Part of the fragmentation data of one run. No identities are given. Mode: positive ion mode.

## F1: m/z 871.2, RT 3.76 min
Peak,MZ,int
1,227.1,16
2,229.1,7
3,230.1,9
4,296.2,7
5,340.2,9
6,344.2,100
7,345.2,11
8,453.2,15
9,455.3,13
10,472.3,7
11,537.3,7
12,583.3,22
13,584.3,14
14,635.3,12
15,638.3,11
16,653.4,22
17,655.4,7
18,682.4,7

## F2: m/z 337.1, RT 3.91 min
Peak,MZ,int
1,70.0,11
2,84.0,17
3,101.9,40
4,110.0,95
5,116.9,10
6,119.9,23
7,120.0,11
8,129.1,25
9,130.0,13
10,137.9,14
11,147.1,10
12,179.9,35
13,197.9,100
14,216.0,90
15,244.1,23
16,275.0,18
17,293.0,29
18,337.1,29

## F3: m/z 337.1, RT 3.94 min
Peak,MZ,int
1,70.0,31
2,84.0,22
3,98.9,11
4,101.9,56
5,110.0,85
6,119.9,19
7,120.0,13
8,129.1,20
9,130.0,11
10,147.1,31
11,179.9,50
12,197.9,100
13,216.0,93
14,225.6,14
15,239.6,14
16,244.1,29
17,275.0,12
18,337.1,27

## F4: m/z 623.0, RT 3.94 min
Peak,MZ,int
1,289.9,6
2,331.9,9
3,351.9,5
4,353.9,4
5,394.0,14
6,414.0,10
7,416.0,10
8,456.0,14
9,458.0,4
10,476.0,17
11,478.0,27
12,540.0,81
13,541.0,8
14,558.0,25
15,559.0,4
16,623.0,100

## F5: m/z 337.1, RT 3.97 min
Peak,MZ,int
1,70.0,13
2,84.0,13
3,101.9,54
4,110.0,74
5,119.9,22
6,129.1,12
7,137.9,13
8,147.1,15
9,155.9,11
10,179.9,44
11,197.9,100
12,200.9,8
13,216.0,74
14,225.6,11
15,244.1,22
16,266.1,9
17,293.0,20
18,337.1,32

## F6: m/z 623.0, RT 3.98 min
Peak,MZ,int
1,289.9,4
2,331.9,7
3,351.9,5
4,394.0,17
5,414.0,10
6,416.0,10
7,456.0,14
8,458.0,5
9,476.0,17
10,478.0,32
11,540.0,83
12,541.0,7
13,558.0,27
14,559.0,4
15,623.0,100

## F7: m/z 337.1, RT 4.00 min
Peak,MZ,int
1,70.0,17
2,84.0,12
3,98.9,11
4,101.9,39
5,110.0,72
6,119.9,22
7,120.0,15
8,129.1,20
9,135.0,14
10,147.1,14
11,179.9,48
12,197.9,80
13,216.0,100
14,225.6,13
15,244.1,17
16,276.0,12
17,293.0,20
18,337.1,43

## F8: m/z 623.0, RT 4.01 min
Peak,MZ,int
1,331.9,7
2,351.9,8
3,394.0,16
4,414.0,10
5,416.0,12
6,456.0,17
7,476.0,15
8,478.0,30
9,479.0,4
10,540.0,79
11,541.0,10
12,558.0,25
13,559.0,4
14,623.0,100

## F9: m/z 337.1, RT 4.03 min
Peak,MZ,int
1,70.0,12
2,84.0,19
3,98.9,11
4,101.9,44
5,110.0,60
6,119.9,26
7,120.0,12
8,137.9,12
9,147.1,14
10,179.9,36
11,197.9,82
12,198.9,11
13,216.0,100
14,225.6,14
15,244.1,28
16,275.0,10
17,293.0,17
18,337.1,38

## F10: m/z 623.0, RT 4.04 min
Peak,MZ,int
1,289.9,5
2,331.9,8
3,351.9,6
4,353.9,4
5,394.0,17
6,414.0,10
7,416.0,12
8,456.0,15
9,458.0,5
10,476.0,17
11,478.0,27
12,540.0,74
13,541.0,6
14,558.0,29
15,623.0,100

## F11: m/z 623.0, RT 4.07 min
Peak,MZ,int
1,126.0,4
2,331.9,9
3,351.9,7
4,353.9,6
5,394.0,14
6,414.0,11
7,416.0,12
8,456.0,15
9,458.0,6
10,476.0,17
11,478.0,30
12,540.0,88
13,541.0,10
14,558.0,31
15,559.0,4
16,623.0,100

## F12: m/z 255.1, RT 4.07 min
Peak,MZ,int
1,98.9,100
2,101.9,24
3,109.1,11
4,116.9,38
5,119.9,12
6,132.9,7
7,135.0,40
8,137.1,7
9,139.0,9
10,150.9,15
11,151.1,9
12,153.0,11
13,167.1,9
14,177.0,33
15,195.0,32
16,195.1,9
17,197.9,15
18,213.0,10

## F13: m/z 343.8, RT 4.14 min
Peak,MZ,int
1,84.0,5
2,105.0,14
3,110.0,12
4,113.0,5
5,137.0,4
6,147.1,4
7,163.0,12
8,183.1,4
9,223.1,4
10,239.6,6
11,240.2,100
12,241.2,19
13,244.1,12
14,288.1,6

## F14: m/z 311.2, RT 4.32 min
Peak,MZ,int
1,111.0,9
2,125.0,5
3,135.0,3
4,149.0,4
5,152.9,9
6,153.0,23
7,154.9,4
8,163.1,4
9,170.9,8
10,172.9,4
11,181.1,6
12,188.9,9
13,190.9,3
14,191.1,16
15,209.1,100
16,210.1,12
17,213.0,4
18,237.1,12

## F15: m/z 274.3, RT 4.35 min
Peak,MZ,int
1,88.0,15
2,98.9,7
3,106.0,10
4,116.9,5
5,151.1,3
6,152.9,3
7,153.0,5
8,177.0,4
9,195.0,3
10,230.2,4
11,256.2,21
12,274.3,100

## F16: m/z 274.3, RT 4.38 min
Peak,MZ,int
1,70.0,8
2,88.0,8
3,98.9,9
4,102.0,6
5,106.0,10
6,110.0,5
7,116.9,14
8,135.0,7
9,150.9,4
10,152.9,4
11,161.0,4
12,166.0,5
13,177.0,4
14,195.0,7
15,230.2,5
16,249.6,4
17,256.2,14
18,274.3,100

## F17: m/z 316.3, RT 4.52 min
Peak,MZ,int
1,69.0,6
2,81.0,10
3,95.0,9
4,98.9,26
5,101.9,11
6,105.0,35
7,114.1,6
8,116.9,11
9,135.0,16
10,135.1,6
11,149.0,100
12,177.0,13
13,185.9,6
14,195.0,44
15,197.9,6
16,213.0,15
17,216.0,7
18,256.2,7

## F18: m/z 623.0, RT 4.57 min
Peak,MZ,int
1,289.9,5
2,331.9,5
3,351.9,4
4,394.0,11
5,414.0,9
6,416.0,9
7,456.0,14
8,458.0,5
9,476.0,18
10,478.0,29
11,479.0,3
12,540.0,73
13,541.0,7
14,558.0,28
15,623.0,100

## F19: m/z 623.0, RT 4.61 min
Peak,MZ,int
1,289.9,5
2,291.9,4
3,331.9,5
4,351.9,5
5,394.0,11
6,414.0,9
7,416.0,10
8,456.0,14
9,458.0,6
10,476.0,15
11,478.0,31
12,540.0,70
13,541.0,9
14,558.0,26
15,559.0,4
16,623.0,100

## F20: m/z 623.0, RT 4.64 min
Peak,MZ,int
1,287.9,4
2,289.9,5
3,331.9,8
4,351.9,6
5,353.9,5
6,394.0,15
7,414.0,11
8,416.0,9
9,456.0,15
10,476.0,16
11,477.0,4
12,478.0,33
13,540.0,88
14,541.0,9
15,558.0,23
16,559.0,5
17,623.0,100

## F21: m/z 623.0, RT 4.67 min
Peak,MZ,int
1,289.9,4
2,329.9,4
3,331.9,7
4,394.0,12
5,396.0,4
6,414.0,8
7,416.0,12
8,456.0,11
9,458.0,4
10,476.0,11
11,478.0,25
12,479.0,4
13,540.0,74
14,541.0,11
15,558.0,27
16,623.0,100

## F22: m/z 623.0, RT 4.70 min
Peak,MZ,int
1,287.9,5
2,289.9,7
3,331.9,8
4,351.9,5
5,353.9,6
6,394.0,17
7,396.0,6
8,414.0,12
9,416.0,11
10,456.0,17
11,476.0,18
12,478.0,35
13,479.0,5
14,540.0,84
15,541.0,9
16,558.0,31
17,559.0,6
18,623.0,100

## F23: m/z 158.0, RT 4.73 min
Peak,MZ,int
1,63.9,8
2,79.0,100
3,80.0,6
4,81.0,9
5,86.0,13
6,87.4,9
7,95.0,14
8,98.9,9
9,99.4,6
10,116.0,6
11,116.9,5
12,117.5,30
13,125.0,8
14,130.0,6
15,135.0,15

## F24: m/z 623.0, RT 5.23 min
Peak,MZ,int
1,329.9,4
2,331.9,7
3,351.9,5
4,353.9,4
5,394.0,12
6,396.0,4
7,414.0,12
8,416.0,10
9,456.0,17
10,476.0,18
11,478.0,24
12,479.0,6
13,540.0,82
14,541.0,10
15,558.0,23
16,623.0,100

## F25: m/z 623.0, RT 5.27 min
Peak,MZ,int
1,289.9,4
2,331.9,6
3,351.9,5
4,352.9,4
5,353.9,5
6,394.0,12
7,414.0,9
8,416.0,9
9,456.0,8
10,458.0,4
11,476.0,14
12,478.0,28
13,479.0,4
14,540.0,72
15,541.0,7
16,558.0,24
17,623.0,100

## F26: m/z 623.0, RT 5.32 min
Peak,MZ,int
1,126.0,4
2,245.9,5
3,329.9,5
4,331.9,11
5,351.9,10
6,353.9,4
7,392.0,5
8,394.0,15
9,414.0,8
10,416.0,12
11,456.0,16
12,458.0,6
13,476.0,21
14,478.0,34
15,540.0,86
16,541.0,9
17,558.0,32
18,623.0,100

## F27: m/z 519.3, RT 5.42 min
Peak,MZ,int
1,104.9,4
2,128.9,3
3,187.0,2
4,189.0,2
5,363.2,2
6,519.3,100

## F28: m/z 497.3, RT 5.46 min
Peak,MZ,int
1,104.9,8
2,123.0,4
3,128.9,7
4,167.0,3
5,172.9,4
6,187.0,3
7,264.9,3
8,441.2,28
9,442.2,10
10,497.3,100

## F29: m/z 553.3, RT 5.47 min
Peak,MZ,int
1,123.0,4
2,222.9,7
3,229.0,9
4,251.0,14
5,252.0,4
6,305.0,4
7,307.1,48
8,308.1,8
9,309.1,4
10,311.0,3
11,363.2,100
12,364.2,17
13,419.2,30
14,420.2,7
15,475.3,3
16,550.6,7
17,551.3,7
18,551.6,6

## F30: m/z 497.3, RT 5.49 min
Peak,MZ,int
1,104.9,5
2,128.9,5
3,187.0,4
4,441.2,36
5,442.2,6
6,497.3,100

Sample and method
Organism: Akkermansia muciniphila
Instrument: impact HD
Study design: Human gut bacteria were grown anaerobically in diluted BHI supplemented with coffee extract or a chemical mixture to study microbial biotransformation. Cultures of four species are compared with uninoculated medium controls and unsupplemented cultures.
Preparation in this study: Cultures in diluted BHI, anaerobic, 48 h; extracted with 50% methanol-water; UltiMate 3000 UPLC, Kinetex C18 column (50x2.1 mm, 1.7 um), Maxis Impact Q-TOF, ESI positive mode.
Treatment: coffee extract
Time: 48 h
Medium: diluted BHI
Extract: 50% methanol-water
Strain: ATCC BAA-835
Setting: anaerobic
Title: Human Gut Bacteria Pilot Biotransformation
